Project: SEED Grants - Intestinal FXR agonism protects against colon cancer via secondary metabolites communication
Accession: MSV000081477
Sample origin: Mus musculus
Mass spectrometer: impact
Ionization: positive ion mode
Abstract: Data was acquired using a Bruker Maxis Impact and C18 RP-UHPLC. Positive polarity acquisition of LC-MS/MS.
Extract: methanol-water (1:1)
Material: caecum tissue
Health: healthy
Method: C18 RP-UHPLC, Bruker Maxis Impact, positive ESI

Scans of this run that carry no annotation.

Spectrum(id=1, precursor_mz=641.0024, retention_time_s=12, mz_array=[229.9879, 262.0024, 409.9853, 450.0471, 479.0604, 582.0225, 602.0191], intensity_array=[207, 303, 201, 217, 277, 455, 999])

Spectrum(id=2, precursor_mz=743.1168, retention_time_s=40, mz_array=[105.0708, 122.0964, 540.0054, 622.0298, 623.0316], intensity_array=[131, 80, 38, 999, 170])

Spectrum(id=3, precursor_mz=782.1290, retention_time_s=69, mz_array=[132.0805, 140.0312, 144.0806, 145.0867, 146.0869, 161.1070, 239.1120, 242.0962, 302.0599, 368.9279, 402.9143, 426.1525, 428.0327, 449.0761, 495.1144, 506.8366, 559.6078, 581.7993, 582.1503, 622.0258, 623.0372, 762.3329], intensity_array=[42, 41, 999, 71, 39, 308, 36, 58, 37, 46, 38, 43, 46, 45, 37, 36, 46, 49, 39, 491, 58, 38])

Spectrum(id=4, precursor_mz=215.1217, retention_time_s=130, mz_array=[113.0254, 115.0134, 133.0577, 144.0803, 158.0552, 173.0746, 174.0798, 187.0884, 198.1812, 201.8642, 215.1179], intensity_array=[38, 37, 50, 44, 50, 133, 296, 116, 44, 39, 999])

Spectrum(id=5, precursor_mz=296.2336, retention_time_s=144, mz_array=[97.0777, 98.0647, 107.0508, 118.0563, 132.0891, 140.0856, 140.1515, 149.0964, 154.1045, 165.1337, 167.1539, 174.0985, 181.1311, 190.0894, 196.0589, 196.1036, 220.1207, 222.2047, 251.2115, 265.1841, 294.1405, 296.2372], intensity_array=[122, 62, 55, 53, 72, 106, 54, 60, 50, 71, 356, 66, 87, 57, 82, 56, 55, 64, 999, 65, 61, 204])

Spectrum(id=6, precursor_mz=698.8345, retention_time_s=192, mz_array=[112.0369, 129.0531, 141.0593, 146.0812, 153.0657, 162.0530, 175.0905, 215.1042, 216.1026, 229.1164, 230.1533, 257.1116, 267.0984, 268.1036, 285.1074, 286.1143, 299.1214, 317.1317, 319.0942, 476.2651, 545.1334, 556.3025], intensity_array=[109, 94, 107, 169, 107, 187, 97, 503, 105, 111, 102, 475, 670, 152, 999, 169, 371, 527, 123, 111, 94, 117])

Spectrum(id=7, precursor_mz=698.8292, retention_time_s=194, mz_array=[130.0645, 130.0973, 131.0701, 132.0826, 152.0681, 198.0989, 215.0996, 219.1312, 221.0884, 257.1145, 262.1181, 267.0989, 279.1392, 285.1069, 311.0819, 350.1467, 351.1492, 364.1879, 383.1285, 429.0587, 522.2325, 622.0198], intensity_array=[999, 49, 76, 72, 61, 50, 120, 58, 72, 167, 49, 133, 70, 149, 48, 490, 84, 56, 53, 51, 61, 67])

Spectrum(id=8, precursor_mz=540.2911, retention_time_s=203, mz_array=[103.0580, 120.0801, 120.1037, 129.1021, 152.1055, 175.1181, 197.1276, 199.1082, 213.1282, 215.1389, 216.1359, 226.1214, 227.1005, 249.1199, 267.1498, 277.1173, 326.1706, 339.2088, 424.1721, 478.1840, 491.2775, 513.3074], intensity_array=[90, 999, 135, 106, 135, 124, 130, 175, 97, 271, 89, 147, 92, 190, 430, 181, 96, 90, 100, 94, 104, 364])

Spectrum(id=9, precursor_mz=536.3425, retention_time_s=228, mz_array=[84.0825, 112.1179, 128.0687, 137.0585, 141.1024, 147.1118, 169.0995, 198.0776, 213.1232, 214.1266, 225.1965, 240.0956, 261.1284, 270.1029, 284.1587, 324.2233, 333.0602, 367.0428, 385.0488, 395.1092, 518.1587, 519.3749], intensity_array=[94, 120, 158, 100, 124, 161, 304, 97, 999, 189, 430, 102, 95, 94, 116, 95, 159, 177, 104, 96, 94, 153])

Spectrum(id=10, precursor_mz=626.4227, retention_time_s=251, mz_array=[477.9909, 478.9918, 541.0043, 542.0110, 559.0201, 622.0367, 623.0302, 624.0349], intensity_array=[34, 41, 109, 45, 47, 53, 999, 408])

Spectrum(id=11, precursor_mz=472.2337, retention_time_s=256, mz_array=[92.0601, 110.0997, 115.0396, 123.0803, 133.1057, 138.1241, 140.0713, 159.1159, 161.1293, 165.0695, 182.0974, 183.1033, 184.1053, 191.1850, 197.1352, 252.9336, 333.1537, 344.7646, 406.1221, 457.2722, 469.2884, 469.3195], intensity_array=[48, 69, 48, 55, 46, 47, 52, 81, 67, 58, 202, 999, 233, 45, 45, 55, 51, 59, 46, 61, 46, 49])

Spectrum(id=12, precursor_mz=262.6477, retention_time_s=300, mz_array=[130.0646, 149.0088, 149.1364, 151.9753, 157.0768, 167.0185, 177.0879, 185.1067, 187.0861, 191.0934, 192.1181, 193.1684, 194.1684, 195.1904, 197.1275, 223.1138, 225.0813], intensity_array=[99, 126, 124, 111, 95, 103, 99, 130, 104, 89, 120, 999, 115, 140, 92, 93, 113])

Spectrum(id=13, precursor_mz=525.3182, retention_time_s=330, mz_array=[91.0547, 107.0876, 120.0796, 140.0696, 193.0866, 236.1697, 335.1344, 359.1368, 411.1966, 413.2400, 421.1718, 429.2030, 430.2194, 431.2165, 431.2481, 432.2339, 449.2555, 450.2589, 467.2634, 507.3202, 523.2905, 525.3181], intensity_array=[87, 79, 72, 152, 125, 73, 75, 96, 121, 266, 80, 211, 105, 131, 190, 97, 172, 138, 127, 79, 119, 999])

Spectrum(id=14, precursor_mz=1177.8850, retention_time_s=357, mz_array=[339.2677, 357.2782, 358.2816, 359.2846, 375.2885, 376.2923, 785.5919, 786.5953], intensity_array=[61, 999, 254, 30, 161, 38, 125, 67])

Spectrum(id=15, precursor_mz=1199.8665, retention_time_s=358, mz_array=[413.2661, 415.2811, 416.2854, 417.2876, 433.2923, 434.2961, 807.5742, 808.5773], intensity_array=[36, 999, 242, 31, 250, 63, 179, 89])

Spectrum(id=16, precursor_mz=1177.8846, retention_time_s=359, mz_array=[195.1355, 339.2659, 357.2784, 358.2800, 359.2870, 375.2909, 376.2907, 767.5769, 785.5830, 786.5912], intensity_array=[40, 43, 999, 241, 46, 124, 37, 44, 53, 54])

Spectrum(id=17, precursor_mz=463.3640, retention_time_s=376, mz_array=[116.0695, 121.1021, 136.0777, 145.1018, 157.1068, 158.0949, 165.0540, 173.1349, 175.1195, 175.1443, 182.0819, 185.1317, 188.1550, 189.1658, 190.1672, 191.1800, 201.1618, 202.1651, 234.1549, 396.3429, 461.3497, 463.3613], intensity_array=[196, 281, 221, 191, 135, 178, 197, 199, 290, 198, 284, 180, 179, 174, 212, 194, 128, 357, 167, 143, 140, 999])

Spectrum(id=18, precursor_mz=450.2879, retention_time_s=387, mz_array=[85.0685, 132.0986, 133.1029, 144.0756, 149.0283, 149.0953, 159.0154, 175.1105, 189.1289, 223.1154, 240.2388, 252.2667, 280.2675, 281.2677, 308.2635, 322.3092, 326.2672, 327.2712, 335.2088, 367.1902, 367.2610, 448.3327], intensity_array=[88, 133, 96, 96, 135, 96, 99, 205, 133, 93, 106, 198, 280, 107, 137, 113, 999, 213, 96, 82, 82, 132])

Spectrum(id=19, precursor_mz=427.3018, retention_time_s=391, mz_array=[105.0689, 115.0372, 119.0856, 121.1053, 123.1161, 133.1028, 134.1053, 144.0836, 149.1008, 149.1330, 150.0997, 159.1131, 166.0535, 171.1127, 184.0811, 189.1236, 189.1660, 201.1639, 203.1767, 409.4573, 411.3308, 427.3017], intensity_array=[43, 177, 65, 46, 39, 64, 30, 37, 93, 30, 47, 32, 36, 57, 30, 35, 39, 42, 31, 33, 33, 999])

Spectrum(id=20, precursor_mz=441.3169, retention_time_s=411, mz_array=[94.1146, 111.0760, 115.0381, 116.0426, 119.0877, 121.0990, 133.0983, 138.1400, 147.1175, 158.0590, 161.1308, 173.0904, 174.9902, 175.1465, 191.1757, 200.2023, 201.1638, 247.0937, 388.2809, 393.2847, 439.3854, 441.3173], intensity_array=[41, 37, 122, 40, 37, 36, 43, 36, 54, 54, 85, 35, 45, 48, 63, 39, 46, 35, 36, 37, 35, 999])

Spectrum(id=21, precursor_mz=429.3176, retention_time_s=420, mz_array=[109.1030, 115.0357, 116.1063, 119.0835, 135.1186, 145.1019, 149.0956, 150.0984, 161.1325, 174.1514, 183.1150, 187.1463, 279.2769, 319.1498, 324.3222, 325.3216, 337.2732, 366.2793, 367.7459, 382.3215, 427.3410, 429.3158], intensity_array=[30, 85, 22, 30, 33, 36, 136, 31, 36, 67, 31, 55, 36, 24, 30, 23, 26, 54, 24, 27, 26, 999])

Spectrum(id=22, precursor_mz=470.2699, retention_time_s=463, mz_array=[118.0901, 143.0824, 146.0587, 147.0654, 159.0905, 160.0957, 162.0371, 163.0391, 188.0692, 189.0715, 190.0305, 205.0125, 205.0940, 205.1447, 213.8840, 244.0716, 245.1817, 353.2077, 405.2336], intensity_array=[34, 46, 161, 33, 327, 55, 206, 34, 999, 217, 137, 31, 44, 31, 31, 34, 37, 63, 48])

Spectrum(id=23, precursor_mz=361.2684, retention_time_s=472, mz_array=[130.9993, 140.9846, 142.9791, 148.9898, 149.0103, 151.0049, 153.9913, 154.9999, 157.0148, 161.0083, 166.9989, 169.0154, 170.9931, 174.9879, 177.0199, 178.9769, 185.0097, 189.0063, 191.0011, 203.0193, 223.0237, 343.1924], intensity_array=[336, 999, 367, 270, 381, 281, 321, 366, 313, 277, 585, 636, 384, 336, 498, 298, 518, 572, 390, 348, 496, 356])

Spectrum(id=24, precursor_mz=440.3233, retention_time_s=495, mz_array=[105.0691, 137.0655, 151.0714, 157.0107, 158.0333, 159.0377, 160.0490, 172.9916, 176.0381, 186.9852, 190.9995, 199.0679, 221.1892, 223.1261, 249.1489, 267.0879, 302.2180, 305.2794, 315.1216, 320.2296, 351.1827, 440.3235], intensity_array=[25, 25, 25, 33, 329, 28, 66, 54, 67, 40, 29, 35, 29, 25, 45, 24, 29, 191, 32, 23, 46, 999])

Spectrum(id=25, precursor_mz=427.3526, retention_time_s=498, mz_array=[95.0856, 109.1000, 119.0849, 120.0799, 121.1004, 133.1010, 135.1164, 147.1162, 149.1324, 159.1150, 161.1316, 163.1475, 166.0846, 175.1461, 187.1473, 189.1617, 201.1619, 203.1777, 215.1764, 219.1736, 229.1939, 409.3423], intensity_array=[89, 92, 106, 999, 130, 131, 105, 101, 77, 78, 185, 111, 335, 140, 96, 284, 92, 121, 94, 96, 132, 102])

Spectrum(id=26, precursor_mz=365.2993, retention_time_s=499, mz_array=[119.1020, 124.1179, 126.0883, 138.0912, 140.9810, 148.1036, 152.9657, 155.0763, 161.0115, 177.0216, 178.0029, 178.9801, 195.1130, 198.7824, 214.0084, 249.1903, 254.0717, 257.0367, 305.2033, 346.3032, 363.2971, 365.2980], intensity_array=[63, 61, 51, 50, 54, 71, 69, 64, 47, 115, 48, 58, 63, 57, 63, 54, 55, 48, 46, 90, 76, 999])

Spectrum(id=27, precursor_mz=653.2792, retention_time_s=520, mz_array=[99.0239, 137.1337, 147.1148, 175.0158, 198.0007, 239.0449, 273.0301, 329.0907, 330.1045, 352.9986, 385.1535, 409.0609, 410.0632, 411.0575, 485.0891, 486.1062, 541.1523, 542.1599, 543.1479, 597.2126, 598.2208, 653.2764], intensity_array=[72, 68, 189, 70, 71, 129, 96, 324, 90, 256, 171, 667, 100, 72, 97, 66, 945, 133, 87, 999, 345, 568])

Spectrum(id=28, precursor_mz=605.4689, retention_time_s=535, mz_array=[189.0354, 195.0024, 205.1077, 208.8634, 241.9649, 254.8014, 277.2164, 303.1841, 307.2241, 307.2635, 308.2233, 309.1894, 310.2316, 321.2411, 322.2550, 336.0115, 341.3291, 366.2843, 396.2707, 422.2342, 549.4537, 605.4669], intensity_array=[63, 44, 63, 41, 44, 48, 42, 44, 143, 47, 58, 50, 48, 136, 61, 60, 62, 43, 40, 44, 41, 999])

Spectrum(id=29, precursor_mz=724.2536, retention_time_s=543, mz_array=[627.1633, 667.1958, 669.1976, 683.2270, 684.2287, 685.2260, 686.2264], intensity_array=[34, 79, 39, 999, 353, 440, 83])

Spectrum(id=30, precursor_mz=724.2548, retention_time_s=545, mz_array=[415.1042, 627.1642, 667.1938, 669.1930, 683.2272, 684.2272, 685.2249, 686.2294, 701.2382], intensity_array=[40, 31, 73, 43, 999, 247, 465, 84, 42])

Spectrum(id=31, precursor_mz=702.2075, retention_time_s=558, mz_array=[149.0424, 167.0608, 223.0629, 225.0412, 227.0397, 266.9966, 268.9748, 281.0515, 285.0054, 297.0782, 299.0594, 300.0626, 304.0225, 341.0166, 355.0703, 356.0692, 357.0645, 359.0280, 371.1009, 372.1033, 373.0730, 429.0925], intensity_array=[112, 134, 415, 208, 105, 121, 97, 157, 233, 132, 622, 235, 105, 292, 999, 234, 242, 463, 114, 126, 120, 136])

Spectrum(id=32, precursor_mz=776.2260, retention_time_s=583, mz_array=[167.0564, 184.0700, 223.0604, 225.0373, 266.9992, 281.0480, 285.0094, 297.0810, 299.0601, 300.0606, 303.0117, 341.0207, 355.0665, 356.0725, 357.0641, 359.0288, 360.0223, 371.0993, 372.1037, 373.0750, 429.0862, 429.1108], intensity_array=[164, 174, 577, 208, 125, 147, 165, 118, 648, 144, 87, 153, 999, 269, 224, 781, 166, 529, 105, 134, 151, 154])

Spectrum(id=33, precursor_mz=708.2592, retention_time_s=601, mz_array=[651.2022, 653.1993, 667.2326, 667.7280, 668.2330, 668.7366, 669.2312, 670.2211, 671.2222, 685.2439, 686.2498, 687.2382, 708.2629], intensity_array=[94, 52, 999, 46, 355, 37, 488, 110, 47, 84, 31, 48, 45])

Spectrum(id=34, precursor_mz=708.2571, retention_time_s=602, mz_array=[261.8259, 333.0596, 471.3422, 475.2548, 533.2094, 611.1732, 612.1823, 651.2090, 652.1846, 653.2076, 667.1622, 667.2347, 668.2335, 668.7212, 669.2334, 670.2362, 671.2050, 672.2188, 685.2459, 686.2435, 687.2559, 708.2671], intensity_array=[47, 58, 50, 46, 92, 81, 49, 94, 50, 174, 44, 999, 443, 58, 615, 94, 165, 43, 101, 79, 125, 57])

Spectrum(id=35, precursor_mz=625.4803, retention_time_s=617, mz_array=[413.9773, 415.9653, 455.9868, 477.9842, 540.0046, 541.0121, 558.0192, 622.0239, 623.0276, 625.4737], intensity_array=[31, 32, 60, 56, 141, 36, 50, 999, 633, 75])

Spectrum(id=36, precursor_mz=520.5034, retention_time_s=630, mz_array=[155.0740, 169.9189, 183.0537, 188.9015, 189.0479, 190.8988, 190.9210, 215.1290, 220.8611, 252.2672, 264.2634, 265.2717, 266.2769, 282.2841, 286.1739, 290.8257, 337.1612, 395.3309, 448.2855, 501.2805, 518.4629], intensity_array=[56, 65, 81, 56, 58, 94, 61, 57, 75, 134, 999, 132, 122, 210, 70, 112, 67, 55, 55, 61, 79])

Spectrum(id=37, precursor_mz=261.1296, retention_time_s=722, mz_array=[93.0411, 107.0479, 109.0984, 121.0636, 135.0796, 148.1097, 151.0915, 161.0980, 167.0748, 169.1914, 176.1105, 178.1257, 179.1034, 189.0966, 206.1135, 215.1210, 217.1697, 219.1299, 220.1655, 226.1525, 245.1579, 261.1295], intensity_array=[47, 60, 71, 47, 49, 75, 62, 107, 49, 69, 61, 51, 60, 121, 57, 56, 62, 136, 61, 72, 99, 999])

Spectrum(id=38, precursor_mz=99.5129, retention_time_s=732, mz_array=[94.9435], intensity_array=[999])

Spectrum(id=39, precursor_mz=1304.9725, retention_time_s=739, mz_array=[681.9518, 683.9543, 684.9553, 685.9537, 701.9602, 702.9628, 703.9601, 704.9729, 711.9580, 712.9557, 1304.9722], intensity_array=[33, 202, 35, 63, 999, 149, 416, 43, 107, 30, 171])

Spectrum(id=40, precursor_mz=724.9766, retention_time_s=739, mz_array=[582.0134, 602.0234, 637.9418, 663.9426, 681.9592, 683.9468, 684.9540, 685.9475, 701.9626, 702.9623, 703.9578, 704.9628, 711.9558, 713.9534], intensity_array=[91, 85, 45, 65, 100, 168, 35, 68, 999, 152, 416, 46, 137, 66])
